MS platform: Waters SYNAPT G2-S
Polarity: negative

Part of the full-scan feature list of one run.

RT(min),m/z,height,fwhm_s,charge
0.79,115.004,2.9e4,5,-
0.79,267.073,2.4e4,5,-
0.79,302.136,2.1e4,7,-
0.79,382.100,1.3e4,6,1
0.79,359.158,1.3e4,3,-
0.79,135.031,1.0e4,7,-
0.79,173.009,9.6e3,6,-
0.79,142.999,7.2e3,4,-
0.79,275.032,5.2e3,6,-
0.79,339.031,5.1e3,3,-
0.79,324.092,5.0e3,5,-
0.80,317.146,4.8e3,4,-
0.82,201.038,9.8e4,3,-
0.82,260.057,1.6e4,4,1
0.82,230.065,1.3e4,3,-
0.82,236.021,9.0e3,4,-
0.82,217.012,7.8e3,3,-
0.82,216.050,7.4e3,4,-
0.82,257.076,6.0e3,4,-
0.82,258.043,5.5e3,4,-
0.82,292.080,4.8e3,3,-
0.84,89.024,5.8e4,4,1
0.84,154.062,2.7e4,10,1
0.84,242.101,2.1e4,3,-
0.84,257.112,8.2e3,6,-
0.84,118.051,5.8e3,4,-
0.85,130.088,2.0e4,4,1
0.85,157.012,1.4e4,5,1
0.85,228.085,9.4e3,5,1
0.85,198.075,8.4e3,5,-
0.87,116.072,1.0e4,8,1
0.89,184.059,7.5e3,7,1
0.89,148.044,6.0e3,11,-
0.91,112.986,2.8e4,6,1
0.91,145.098,1.3e4,7,1
0.91,248.960,1.2e4,6,1
0.91,264.934,9.2e3,6,1
0.91,180.973,8.3e3,6,-
0.91,213.086,6.8e3,7,1
0.91,216.031,6.5e3,8,-
0.91,332.922,5.4e3,6,-
0.91,348.896,4.8e3,6,-
0.92,173.104,9.1e3,7,1
0.92,131.083,7.4e3,7,1
1.00,124.008,5.9e3,7,-
1.00,175.025,5.7e3,4,1
1.07,167.021,1.8e5,3,-
1.07,135.031,2.8e4,4,1
1.07,128.035,2.8e4,3,1
1.07,124.016,1.3e4,3,-
1.07,173.009,1.1e4,4,1
1.07,279.060,9.6e3,3,-
1.07,330.047,9.6e3,5,-
1.07,346.056,7.3e3,6,-
1.07,302.136,6.9e3,3,-
1.07,318.046,5.2e3,3,-
1.09,302.051,8.1e3,5,1
1.11,151.026,5.4e5,6,1
1.11,325.042,3.4e4,5,1
1.11,108.020,2.8e4,6,1
1.13,354.082,5.0e3,6,1
1.20,243.062,2.0e4,5,1
1.22,292.080,6.0e3,9,1
1.24,180.067,1.1e5,6,1
1.24,383.122,6.5e4,4,1
1.24,405.104,2.3e4,4,1
1.24,163.040,1.2e4,6,1
1.24,202.049,5.6e3,8,1
1.24,119.051,5.0e3,6,1
1.24,399.095,4.8e3,4,1
1.25,333.143,3.0e4,8,1
1.29,283.128,5.0e3,5,-
1.32,242.101,6.8e3,17,1
1.42,446.196,7.1e3,19,1
1.44,283.164,1.4e5,20,1
1.44,130.088,7.3e4,23,1
1.44,436.240,1.5e4,19,1
1.44,589.317,1.4e4,19,-
1.44,430.223,9.2e3,20,1
1.44,742.393,7.8e3,17,1
1.44,504.227,7.6e3,20,-
1.44,657.304,4.9e3,18,1
1.57,267.074,1.1e5,6,1
1.57,420.150,1.9e4,7,1
1.57,573.226,4.9e3,7,1
1.62,198.075,1.0e4,26,-
2.20,294.029,4.9e3,34,-
2.25,232.059,2.4e4,41,1
2.27,487.107,4.9e3,29,-
2.30,283.068,3.1e4,7,1
2.48,419.120,5.1e3,35,1
2.57,357.089,9.2e3,6,1
2.57,606.180,9.0e3,29,1
2.60,351.133,2.3e5,10,1
2.60,164.072,1.7e5,15,1
2.60,147.045,3.7e4,11,1
2.60,538.193,3.2e4,8,1
2.60,725.253,2.8e4,8,1
2.60,912.313,1.5e4,7,1
2.60,532.176,7.7e3,8,1
2.60,103.056,6.4e3,13,1
2.60,793.240,6.3e3,14,1
2.60,1099.373,6.3e3,6,1
2.63,405.164,6.1e3,15,1
2.72,572.114,5.1e3,4,1
2.83,571.130,5.8e3,4,1
3.00,595.141,1.0e4,4,1
3.05,218.104,4.3e4,5,1
3.05,286.091,1.6e4,6,1
3.05,88.041,6.3e3,5,-
3.05,459.195,6.1e3,4,1
3.08,382.100,4.5e4,4,1
3.08,472.069,7.7e3,4,1
3.08,450.087,5.9e3,4,1
3.33,323.088,5.0e4,5,1
3.36,290.187,6.1e3,11,1
3.61,293.052,5.6e3,22,1
3.65,203.083,1.5e5,6,1
3.65,429.154,6.9e4,5,1
3.65,271.070,3.5e4,19,1
3.65,225.064,1.9e4,18,1
3.65,655.225,1.1e4,5,1
3.65,116.051,7.6e3,7,1
3.65,451.136,7.3e3,6,1
3.65,497.141,6.5e3,7,1
3.65,507.183,5.7e3,6,1
3.65,565.129,5.0e3,7,1
3.71,290.187,1.3e4,9,1
3.80,220.029,5.6e3,4,1
3.85,281.112,2.9e4,14,1
3.85,259.130,1.6e4,16,1
3.85,349.099,8.8e3,14,1
3.85,128.035,8.8e3,15,1
3.85,241.119,6.3e3,15,1
3.90,220.065,1.8e4,5,1
3.90,252.087,7.8e3,5,1
4.10,315.096,1.0e4,6,1
4.10,293.114,5.9e3,6,1
4.16,433.114,5.1e3,5,1
4.18,188.093,2.4e4,12,1
4.18,256.080,5.3e3,13,1
4.24,134.047,9.2e3,6,1
4.56,256.063,1.3e4,6,1
4.83,285.171,5.1e3,8,1
5.13,174.956,6.3e3,158,-
5.16,112.986,6.2e3,158,1
5.24,290.047,6.5e3,6,1
5.38,410.131,5.0e3,6,1
5.41,202.109,1.2e5,6,1
5.41,270.096,2.2e4,8,1
5.41,427.206,1.3e4,5,1
5.68,236.093,5.4e4,7,1
5.68,304.080,1.1e4,7,1
5.71,528.263,5.8e3,7,1
5.79,512.268,1.1e4,4,1
5.86,179.029,6.1e3,16,1
5.91,163.034,5.2e4,9,1
5.92,275.103,5.4e3,7,-
5.94,530.278,1.2e5,4,1
5.94,598.265,1.2e4,4,1
5.96,455.190,6.4e3,6,1
5.98,387.202,2.6e4,5,1
5.99,500.268,1.1e5,4,1
5.99,568.255,1.1e4,4,1
6.01,514.285,1.1e5,4,1
6.01,582.271,8.9e3,4,1
6.04,337.039,4.1e4,7,1
6.04,321.043,1.8e4,7,1
6.07,349.002,6.1e3,8,1
6.07,417.119,5.3e3,7,1
6.09,838.388,2.7e5,5,1
6.09,676.336,4.5e4,5,1
6.09,906.375,2.0e4,6,1
6.09,860.370,1.3e4,6,1
6.12,808.378,1.0e4,5,1
6.14,836.373,1.3e4,7,1
6.16,498.253,1.4e4,4,1
6.18,530.279,4.0e5,4,1
6.18,598.266,3.3e4,4,1
6.21,359.125,8.4e3,4,-
6.23,297.134,1.3e4,5,1
6.26,241.073,5.8e3,5,-
6.27,646.326,1.0e4,6,1
6.29,208.073,1.1e4,4,-
6.31,544.294,4.2e4,4,1
6.31,528.263,8.8e3,8,1
6.31,209.079,6.1e3,5,-
6.32,580.256,6.7e3,6,-
6.34,582.271,1.5e5,8,1
6.34,512.268,7.1e4,9,-
6.34,650.259,9.9e3,4,1
6.34,360.148,6.6e3,4,-
6.38,1051.555,3.9e5,10,1
6.38,660.341,2.0e4,4,1
6.38,515.589,6.3e3,3,-
6.38,516.634,5.0e3,8,-
6.39,510.253,6.0e4,6,1
6.39,530.278,5.0e4,5,-
6.39,514.992,1.5e4,7,-
6.39,516.337,1.2e4,8,-
6.39,1119.542,8.4e3,11,-
6.39,1067.534,6.9e3,7,1
6.41,515.344,3.5e4,9,-
6.41,484.273,1.9e4,4,1
6.44,1029.574,4.0e5,5,1
6.44,515.382,3.3e4,9,-
6.44,515.237,2.8e4,9,1
6.44,515.205,2.7e4,9,-
6.44,515.125,1.2e4,8,3
6.44,515.679,9.4e3,4,-
6.44,516.156,9.3e3,7,-
6.44,514.894,6.3e3,5,-
6.44,515.542,6.0e3,9,-
6.46,514.284,3.8e7,9,1
6.46,515.070,1.8e4,9,-
6.46,515.110,1.5e4,10,-
6.46,514.663,9.2e3,7,-
6.46,514.549,8.6e3,8,-
6.46,517.360,6.2e3,8,-
6.49,582.271,8.5e4,4,1
6.49,650.258,7.6e3,4,1
6.51,1049.536,4.5e4,5,1
6.52,512.269,3.3e6,5,1
6.52,580.255,8.0e4,5,1
6.52,1047.524,7.4e4,4,1
6.52,530.278,1.3e4,6,-
6.52,1025.543,7.2e3,4,1
6.54,648.242,8.4e3,6,1
6.54,1115.512,6.5e3,5,1
6.59,498.289,2.9e5,5,1
6.59,566.276,1.4e4,4,1
6.59,1033.544,5.1e3,5,1
6.66,253.051,1.6e4,4,-
6.69,260.093,5.0e3,4,-
6.71,367.212,5.8e3,4,1
6.72,496.273,1.1e5,5,1
6.72,564.261,9.8e3,5,1
6.74,494.258,1.6e4,4,1
6.76,512.268,2.0e5,7,1
6.76,580.256,1.2e4,8,-
6.76,570.310,1.2e4,5,1
6.76,492.242,5.5e3,5,1
6.78,544.294,2.2e5,4,1
6.78,633.409,7.2e3,5,-
6.78,561.309,6.7e3,5,1
6.80,566.277,5.4e4,4,-
6.82,498.289,2.0e6,5,1
6.82,1035.561,4.6e4,6,-
6.82,582.271,4.0e4,4,1
6.82,501.291,2.1e4,5,-
6.82,1013.578,1.9e4,3,1
6.82,485.221,5.2e3,5,1
6.84,484.273,3.6e4,3,1
6.84,559.294,5.4e3,8,1
6.86,1029.573,3.5e5,4,1
6.86,1051.556,2.5e5,6,1
6.86,515.413,2.2e4,6,-
6.86,515.489,2.0e4,5,-
6.86,514.861,1.2e4,5,-
6.86,516.236,9.0e3,4,-
6.86,515.924,6.3e3,4,-
6.87,514.284,4.1e7,5,1
6.87,515.202,3.6e4,5,-
6.87,514.895,1.2e4,4,-
6.87,514.938,8.7e3,5,-
6.87,514.633,7.7e3,5,-
6.91,582.271,7.3e4,5,1
6.91,1119.542,6.7e3,4,1
6.92,650.258,1.0e4,4,1
6.96,510.252,3.9e4,5,1
6.96,485.221,1.4e4,5,1
6.99,496.273,1.5e5,5,1
6.99,498.289,1.1e5,7,-
6.99,564.260,9.2e3,5,1
6.99,566.275,7.3e3,7,1
7.02,369.228,1.7e5,4,1
7.02,437.215,3.7e4,4,1
7.02,583.312,1.1e4,4,1
7.02,647.343,9.9e3,7,1
7.06,554.315,2.0e4,4,1
7.06,464.301,8.7e3,6,1
7.06,556.329,8.6e3,4,1
7.07,731.384,1.7e4,4,1
7.09,487.237,3.2e5,4,1
7.09,509.218,5.0e4,4,1
7.09,561.310,4.5e4,9,1
7.09,529.283,6.4e3,5,1
7.09,577.205,6.0e3,4,1
7.11,271.061,1.4e4,4,1
7.12,528.300,1.2e4,5,-
7.12,165.979,5.5e3,5,-
7.14,515.269,2.5e4,5,1
7.14,647.341,6.3e3,5,1
7.17,487.305,5.6e3,5,1
7.19,464.301,3.2e4,3,1
7.19,569.332,5.5e3,6,1
7.20,532.290,7.6e3,7,1
7.20,540.299,5.4e3,4,1
7.22,269.045,2.5e4,4,1
7.22,369.228,1.4e4,7,1
7.26,517.283,3.3e4,4,1
7.27,295.609,1.3e4,10,2
7.29,498.289,6.3e5,6,1
7.29,566.276,4.4e4,6,1
7.29,634.264,7.2e3,7,1
7.31,1019.566,6.2e3,5,1
7.35,481.207,1.7e4,5,1
7.35,543.299,1.1e4,5,1
7.35,503.189,6.3e3,5,1
7.37,649.358,5.0e3,6,1
7.39,517.317,5.6e3,4,1
7.42,531.299,6.6e4,7,1
7.42,554.315,1.0e4,4,1
7.42,599.286,6.6e3,7,1
7.44,407.280,2.9e4,4,1
7.44,475.267,7.7e3,4,1
7.46,285.126,1.5e4,5,1
7.46,423.275,5.7e3,4,1
7.49,313.119,6.2e3,5,1
7.49,661.359,6.0e3,5,1
7.51,556.330,8.7e3,7,1
7.54,478.263,9.2e3,6,1
7.55,296.617,2.4e5,10,2
7.55,616.222,3.7e4,10,1
7.55,594.241,7.1e3,10,1
7.55,496.273,7.0e3,11,-
7.59,568.330,1.5e4,4,1
7.60,501.322,2.4e4,4,1
7.60,329.233,2.3e4,4,1
7.60,569.309,1.0e4,4,1
7.60,397.220,5.7e3,4,1
7.62,353.233,5.9e4,4,1
7.62,421.220,1.6e4,5,1
7.62,487.306,9.4e3,5,1
7.62,355.247,5.9e3,4,-
7.64,447.134,1.7e4,4,1
7.66,837.547,4.4e4,3,1
7.66,815.566,2.5e4,3,1
7.66,471.241,6.1e3,6,1
7.67,407.280,5.4e5,3,1
7.67,475.267,1.0e5,5,1
7.67,464.301,6.0e4,3,1
7.67,453.285,3.3e4,5,1
7.67,647.342,1.5e4,4,1
7.67,543.254,1.4e4,6,1
7.67,905.535,7.5e3,3,1
7.67,611.242,6.4e3,5,1
7.67,532.288,6.3e3,6,1
7.69,689.423,6.3e3,5,1
7.72,545.314,1.1e5,5,1
7.72,613.301,1.0e4,5,1
7.72,269.139,5.0e3,5,-
7.74,315.196,1.7e4,5,-
7.74,419.205,1.6e4,5,1
7.74,333.207,1.5e4,5,-
7.74,351.217,1.0e4,5,1
7.74,271.207,7.5e3,5,-
7.77,293.086,8.9e3,5,1
7.82,443.171,1.1e4,4,1
7.84,473.252,2.5e4,6,1
7.86,407.280,1.9e6,5,1
7.86,405.264,5.6e5,5,1
7.86,815.565,4.0e5,4,1
7.86,837.547,3.5e5,4,1
7.86,453.285,1.0e5,5,1
7.86,835.531,1.0e5,6,1
7.86,475.267,1.0e5,6,1
7.86,813.550,2.8e4,5,-
7.86,659.342,1.6e4,5,1
7.86,905.534,1.1e4,4,-
7.86,465.238,9.8e3,5,1
7.86,833.516,7.6e3,5,1
7.86,353.233,6.4e3,5,1
7.86,315.196,5.8e3,4,-
7.90,329.233,9.3e3,7,1
7.90,543.254,9.0e3,7,1
7.92,471.311,7.9e3,5,1
7.97,501.321,6.5e3,4,1
8.00,405.264,2.3e5,4,1
8.00,473.251,5.6e4,4,1
8.00,451.269,1.3e4,4,1
8.00,541.238,9.0e3,4,1
8.00,293.179,8.5e3,5,1
8.00,833.515,6.9e3,3,1
8.00,609.225,5.1e3,4,1
8.02,269.131,3.2e4,10,1
8.04,941.509,2.5e4,5,1
8.08,515.302,4.0e4,5,1
8.08,463.305,6.0e3,5,-
8.08,583.290,5.0e3,5,1
8.10,501.322,7.8e3,6,1
8.15,391.284,9.0e3,3,-
8.17,405.264,4.6e5,3,1
8.17,473.251,1.2e5,4,1
8.17,451.269,1.2e5,3,1
8.17,811.534,4.7e4,3,1
8.17,833.516,3.4e4,3,1
8.17,541.238,1.4e4,4,1
8.17,911.498,9.9e3,3,-
8.17,901.503,8.5e3,3,1
